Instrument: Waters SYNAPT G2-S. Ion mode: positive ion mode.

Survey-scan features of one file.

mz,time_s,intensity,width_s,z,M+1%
491.715,414,1.8e4,6,-,-
679.457,414,1.8e4,5,-,-
469.702,414,1.7e4,5,-,-
623.302,414,1.6e4,5,-,-
547.330,414,1.6e4,7,-,-
118.064,414,1.4e4,5,-,-
451.226,414,1.3e4,5,-,-
581.307,415,7.6e4,6,2,68
606.327,415,6.6e4,6,2,65
1008.606,415,6.4e4,6,1,59
614.314,415,5.3e4,6,2,70
1117.590,415,5.2e4,7,1,75
1145.641,415,5.0e4,7,1,57
603.320,415,4.8e4,5,2,62
537.810,415,4.7e4,5,2,58
559.823,415,4.5e4,6,2,62
947.554,415,4.1e4,5,1,65
777.421,415,4.1e4,7,1,44
1052.631,415,4.1e4,7,1,56
628.341,415,4.0e4,6,2,74
515.797,415,3.9e4,7,2,60
821.447,415,3.8e4,6,1,41
581.836,415,3.5e4,6,2,65
799.466,415,3.4e4,5,-,-
512.234,415,3.2e4,7,2,52
493.785,415,3.0e4,6,2,61
865.474,415,3.0e4,6,1,42
534.248,415,3.0e4,7,2,57
613.338,415,2.9e4,6,-,-
625.333,415,2.8e4,5,-,-
556.263,415,2.8e4,7,2,63
657.365,415,2.7e4,5,-,-
603.850,415,2.6e4,6,-,-
569.312,415,2.6e4,7,-,-
1096.660,415,2.6e4,5,1,57
578.274,415,2.5e4,6,1,49
490.221,415,2.4e4,6,2,51
513.729,415,2.2e4,6,2,55
535.743,415,2.2e4,6,2,56
485.272,415,2.1e4,5,2,75
591.356,415,2.1e4,5,-,-
557.756,415,2.0e4,6,2,61
701.390,415,2.0e4,5,-,-
909.500,415,1.9e4,6,-,-
529.797,415,1.9e4,5,-,-
551.811,415,1.9e4,5,-,-
579.769,415,1.9e4,5,-,-
658.341,415,1.8e4,6,2,75
471.771,415,1.8e4,6,2,62
567.811,415,1.8e4,5,2,63
1190.670,415,1.8e4,5,-,-
600.288,415,1.7e4,5,-,-
523.784,415,1.7e4,5,-,-
625.863,415,1.7e4,5,-,-
573.823,415,1.7e4,4,-,-
887.518,415,1.6e4,4,-,-
525.285,415,1.6e4,18,-,-
468.208,415,1.3e4,7,-,-
501.771,415,1.2e4,6,-,-
745.414,415,1.2e4,7,-,-
637.327,415,1.2e4,7,-,-
616.307,415,1.1e4,5,-,-
673.339,415,1.1e4,8,-,-
590.324,415,1.1e4,8,-,-
585.284,415,8.1e3,19,-,-
396.177,416,5.8e3,30,-,-
469.311,417,4.5e4,4,-,-
513.337,417,4.0e4,4,-,-
449.153,417,6.7e3,9,-,-
557.363,418,3.2e4,4,-,-
481.086,418,9.9e3,35,-,-
498.139,418,7.5e3,11,-,-
208.954,418,7.0e3,11,-,-
377.127,418,6.5e3,8,-,-
130.007,418,6.1e3,17,-,-
522.111,418,5.8e3,10,-,-
419.116,418,4.8e3,8,-,-
241.176,419,4.4e4,3,-,-
379.160,419,1.1e4,23,-,-
453.208,419,7.7e3,10,-,-
442.225,419,5.5e3,7,-,-
693.336,419,5.3e3,10,-,-
198.000,419,4.4e3,6,-,-
869.478,419,4.4e3,10,-,-
307.186,420,1.0e4,6,-,-
500.135,420,9.3e3,34,-,-
397.196,420,7.1e3,12,-,-
449.195,420,5.7e3,7,-,-
123.963,420,5.4e3,11,-,-
158.002,420,5.2e3,10,-,-
439.193,421,1.0e4,20,-,-
437.232,421,9.2e3,13,-,-
429.176,421,8.9e3,13,-,-
495.101,421,7.9e3,30,-,-
412.188,421,6.8e3,9,-,-
408.128,421,4.0e3,7,-,-
355.214,422,4.0e4,6,-,-
766.421,422,1.5e4,4,-,-
479.223,422,8.1e3,12,-,-
366.147,422,8.0e3,32,-,-
601.315,422,8.0e3,11,-,-
629.312,422,4.8e3,4,-,-
295.193,422,4.7e3,7,-,-
261.129,423,1.1e4,13,-,-
409.179,423,8.0e3,8,-,-
351.211,423,5.8e3,7,-,-
433.132,423,5.3e3,11,-,-
184.002,423,4.4e3,6,-,-
364.124,424,5.7e4,5,1,21
144.981,424,4.4e4,17,-,-
304.298,424,2.6e4,4,-,-
405.151,424,2.5e4,10,-,-
382.135,424,2.2e4,8,-,-
305.155,424,1.3e4,16,-,-
393.207,424,1.1e4,15,-,-
323.097,424,1.0e4,6,-,-
456.203,424,8.3e3,11,-,-
229.140,424,6.1e3,11,-,-
463.169,424,5.8e3,10,-,-
373.120,424,5.6e3,9,-,-
512.154,424,5.4e3,8,-,-
957.525,424,5.4e3,8,-,-
466.242,424,5.1e3,9,-,-
497.232,424,4.5e3,6,-,-
420.185,425,4.2e4,27,-,-
428.175,425,2.5e4,14,-,-
349.181,425,1.2e4,14,-,-
121.965,425,1.2e4,19,-,-
105.953,425,1.0e4,50,-,-
371.161,425,8.6e3,29,-,-
416.185,425,8.5e3,12,-,-
466.207,425,8.2e3,31,-,-
1001.516,425,7.0e3,21,-,-
557.289,425,6.5e3,9,-,-
457.147,425,6.4e3,13,-,-
471.162,425,6.1e3,11,-,-
1029.574,425,5.4e3,8,-,-
283.034,425,5.1e3,10,-,-
253.978,425,4.5e3,10,-,-
146.979,427,2.3e4,16,-,-
103.955,427,2.0e4,18,-,-
383.154,427,1.3e4,28,-,-
913.467,427,9.3e3,11,-,-
633.337,427,7.7e3,10,-,-
589.311,427,7.6e3,9,-,-
349.112,427,6.0e3,5,-,-
870.443,427,5.4e3,8,-,-
97.991,427,5.3e3,10,-,-
130.957,427,5.1e3,11,-,-
942.526,427,5.1e3,7,-,-
371.134,427,4.9e3,5,-,-
390.138,428,5.4e4,7,1,42
431.163,428,5.2e4,7,1,34
408.148,428,2.5e4,8,-,-
449.174,428,1.5e4,6,-,-
426.159,428,1.1e4,6,-,-
551.312,428,7.6e3,17,-,-
445.090,428,7.5e3,11,-,-
373.131,429,2.1e4,12,-,-
384.136,429,2.0e4,4,-,-
363.624,429,1.7e4,3,-,-
710.281,429,1.2e4,14,-,-
777.412,429,1.1e4,15,-,-
443.094,429,8.7e3,12,-,-
460.137,429,7.5e3,16,-,-
380.136,430,7.5e4,13,-,-
403.185,430,6.4e4,11,1,36
384.155,430,6.2e4,12,1,12
387.142,430,5.3e4,5,2,52
358.126,430,5.2e4,11,2,49
662.305,430,4.4e4,6,1,42
676.294,430,4.2e4,11,-,-
385.145,430,4.2e4,5,-,-
366.629,430,3.5e4,4,2,55
443.129,430,3.1e4,11,1,28
694.304,430,3.0e4,10,1,61
675.258,430,2.7e4,5,2,41
435.135,430,2.7e4,12,-,-
381.144,430,2.7e4,31,-,-
382.158,430,2.6e4,12,-,-
402.164,430,2.6e4,12,-,-
695.267,430,2.5e4,3,2,84
370.147,430,2.4e4,5,2,48
437.135,430,2.3e4,12,-,-
421.192,430,2.1e4,26,1,36
486.116,430,2.0e4,14,-,-
714.250,430,2.0e4,6,1,38
674.754,430,2.0e4,3,1,56
548.677,430,1.9e4,6,2,83
1053.422,430,1.8e4,5,-,-
396.649,430,1.8e4,4,-,-
384.639,430,1.8e4,5,-,-
375.634,430,1.7e4,6,2,52
423.157,430,1.7e4,15,-,-
394.109,430,1.7e4,12,-,-
1071.433,430,1.6e4,7,1,65
702.272,430,1.6e4,3,-,-
447.125,430,1.5e4,12,-,-
484.120,430,1.5e4,14,-,-
405.098,430,1.4e4,11,-,-
379.637,430,1.4e4,3,-,-
1048.418,430,1.4e4,5,-,-
693.268,430,1.3e4,6,-,-
439.132,430,1.3e4,10,-,-
402.104,430,1.3e4,12,-,-
506.704,430,1.3e4,6,-,-
688.770,430,1.3e4,5,-,-
738.268,430,1.2e4,10,-,-
682.263,430,1.2e4,4,-,-
701.268,430,1.2e4,5,-,-
423.107,430,1.2e4,12,-,-
680.316,430,1.2e4,10,-,-
764.266,430,1.1e4,9,-,-
404.100,430,1.1e4,10,-,-
386.125,430,1.0e4,4,-,-
569.191,430,1.0e4,4,-,-
412.119,430,1.0e4,14,-,-
1013.402,430,1.0e4,11,-,-
717.320,430,9.9e3,8,-,-
756.278,430,9.9e3,9,-,-
562.693,430,8.9e3,12,-,-
677.261,430,8.7e3,9,-,-
382.642,430,8.6e3,15,-,-
555.685,430,8.5e3,11,-,-
406.100,430,8.3e3,13,-,-
422.602,430,7.9e3,9,-,-
504.126,430,5.2e3,6,-,-
631.307,430,5.1e3,8,-,-
698.275,431,7.0e4,7,1,43
343.128,431,6.2e4,11,1,23
359.103,431,3.2e4,12,1,20
716.284,431,2.0e4,5,1,67
736.271,431,1.4e4,9,-,-
760.244,431,1.4e4,9,1,45
977.388,431,1.2e4,6,-,-
766.263,431,9.8e3,9,-,-
778.254,431,7.9e3,10,-,-
663.265,431,7.6e3,8,-,-
801.271,431,7.0e3,5,-,-
682.301,431,6.0e3,7,-,-
219.957,432,5.8e4,4,-,-
187.986,432,5.3e4,4,-,-
319.037,432,4.5e4,4,-,-
651.168,432,4.1e4,3,-,-
353.982,432,4.1e4,4,1,27
179.995,432,3.3e4,4,-,-
351.982,432,3.2e4,3,-,-
320.010,432,3.2e4,3,-,-
205.996,432,2.3e4,4,-,-
953.295,432,2.2e4,3,-,-
229.012,432,2.1e4,4,-,-
467.067,432,2.1e4,14,-,-
237.968,432,1.8e4,4,-,-
148.024,432,1.6e4,4,-,-
502.006,432,1.5e4,3,-,-
260.983,432,1.4e4,4,-,-
661.189,432,1.3e4,4,-,-
508.093,432,1.1e4,11,-,-
284.950,432,8.8e3,4,-,-
117.055,432,8.5e3,8,-,-
993.362,432,8.3e3,7,-,-
321.033,432,8.3e3,4,-,-
485.077,432,6.6e3,18,-,-
118.048,432,5.8e3,4,-,-
625.244,433,1.4e4,4,-,-
305.106,434,6.4e4,4,-,-
346.132,434,4.2e4,4,-,-
655.023,434,1.5e4,18,-,-
323.117,434,1.5e4,4,-,-
381.134,434,1.2e4,10,-,-
211.960,434,9.7e3,19,-,-
360.948,434,9.4e3,17,-,-
229.970,434,5.6e3,9,-,-
213.958,434,5.4e3,11,-,-
361.003,435,7.2e3,17,-,-
1102.607,435,6.0e3,5,-,-
303.060,435,4.8e3,5,-,-
460.219,435,4.6e3,6,-,-
657.021,436,1.3e4,17,-,-
619.328,436,5.9e3,6,-,-
355.121,437,6.5e4,8,1,19
657.249,437,3.0e4,4,-,-
337.613,437,2.9e4,4,-,-
382.131,437,2.1e4,12,-,-
528.165,437,1.3e4,10,2,55
359.621,437,1.3e4,9,-,-
349.636,437,1.2e4,3,-,-
1012.396,437,1.1e4,9,-,-
362.160,437,9.9e3,11,-,-
359.126,437,8.7e3,11,-,-
265.002,437,8.4e3,15,-,-
360.633,437,8.1e3,12,2,66
434.136,437,7.3e3,17,-,-
719.221,437,7.0e3,8,-,-
691.267,437,6.8e3,5,-,-
564.690,437,6.4e3,4,-,-
535.172,437,6.4e3,4,-,-
481.256,437,4.2e3,4,-,-
383.153,438,1.1e4,9,-,-
285.031,438,7.9e3,18,-,-
412.186,438,6.2e3,8,-,-
479.221,438,5.6e3,7,-,-
914.466,438,5.1e3,6,-,-
364.632,439,6.0e4,7,1,24
344.120,439,3.6e4,6,2,39
712.290,439,2.4e4,22,1,57
690.309,439,1.6e4,6,-,-
689.273,439,1.6e4,15,2,44
671.265,439,1.6e4,6,-,-
708.319,439,1.3e4,7,-,-
383.150,439,1.2e4,15,-,-
676.322,439,1.2e4,6,-,-
407.359,440,6.8e4,3,-,-
404.152,440,4.8e4,4,1,36
445.178,440,4.2e4,5,1,41
422.163,440,1.8e4,7,-,-
647.173,440,1.6e4,10,-,-
373.637,440,1.5e4,23,2,77
388.152,440,1.2e4,19,-,-
416.106,440,9.7e3,9,-,-
440.173,440,7.9e3,6,-,-
372.640,441,3.8e4,19,2,31
1054.442,441,2.2e4,19,1,75
682.273,441,2.0e4,3,2,77
419.114,441,1.4e4,20,-,-
360.132,441,1.3e4,10,-,-
376.175,441,1.2e4,11,-,-
507.212,441,1.1e4,11,-,-
1033.443,441,1.1e4,10,-,-
788.275,441,1.1e4,11,-,-
374.648,441,1.1e4,8,-,-
520.730,441,1.0e4,8,-,-
364.152,441,1.0e4,11,-,-
738.307,441,1.0e4,4,1,62
443.180,441,8.5e3,4,-,-
1040.430,441,8.4e3,14,-,-
498.136,441,8.3e3,9,-,-
549.690,441,8.2e3,9,-,-
578.197,441,8.2e3,11,-,-
1086.466,441,8.0e3,9,-,-
383.623,441,7.9e3,8,-,-
715.271,441,7.6e3,9,-,-
384.622,441,6.5e3,7,-,-
1032.433,441,5.6e3,5,-,-
398.170,442,6.4e4,14,1,14
416.180,442,2.6e4,13,-,-
449.151,442,2.5e4,11,1,30
396.174,442,2.2e4,14,-,-
708.345,442,2.0e4,10,1,56
416.119,442,1.8e4,17,-,-
709.792,442,1.7e4,11,1,73
426.170,442,1.6e4,8,-,-
408.125,442,1.5e4,9,-,-
729.300,442,1.5e4,9,-,-
400.140,442,1.4e4,15,-,-
418.115,442,1.2e4,11,-,-
716.798,442,1.2e4,9,-,-
766.299,442,1.2e4,9,-,-
1027.433,442,1.1e4,7,1,81
719.265,442,9.9e3,8,-,-
420.115,442,9.1e3,21,-,-
1108.473,442,8.3e3,7,-,-
1016.422,442,7.6e3,14,-,-
722.335,444,6.9e4,10,1,41
401.157,444,5.7e4,9,2,60
457.145,444,4.4e4,19,1,29
399.161,444,4.2e4,12,2,38
373.117,444,3.7e4,20,1,22
395.157,444,3.6e4,15,2,25
702.785,444,3.5e4,11,2,125
384.163,444,3.3e4,10,2,54
744.315,444,3.2e4,9,1,46
1095.469,444,3.1e4,10,1,69
742.280,444,3.1e4,10,1,54
451.151,444,3.0e4,14,1,33
527.726,444,2.8e4,10,2,65
1113.479,444,2.6e4,7,1,69
1090.464,444,2.3e4,10,1,82
1019.434,444,2.3e4,11,1,71
389.649,444,2.1e4,11,2,57
745.350,444,2.1e4,17,1,47
721.298,444,2.0e4,9,-,-
398.654,444,2.0e4,9,-,-
410.664,444,2.0e4,8,-,-
404.136,444,1.9e4,7,2,47
1035.410,444,1.5e4,10,-,-
1078.470,444,1.5e4,8,-,-
413.165,444,1.5e4,9,-,-
1060.462,444,1.4e4,8,1,69
692.337,444,1.4e4,10,-,-
405.135,444,1.3e4,9,2,71
541.245,444,1.3e4,8,2,73
240.982,444,1.3e4,21,-,-
715.305,444,1.2e4,8,2,88
1109.481,444,1.2e4,9,-,-
406.134,444,1.1e4,8,-,-
710.332,444,1.1e4,7,-,-
548.240,444,1.0e4,6,-,-
720.796,444,1.0e4,7,-,-
1049.428,444,9.7e3,14,-,-
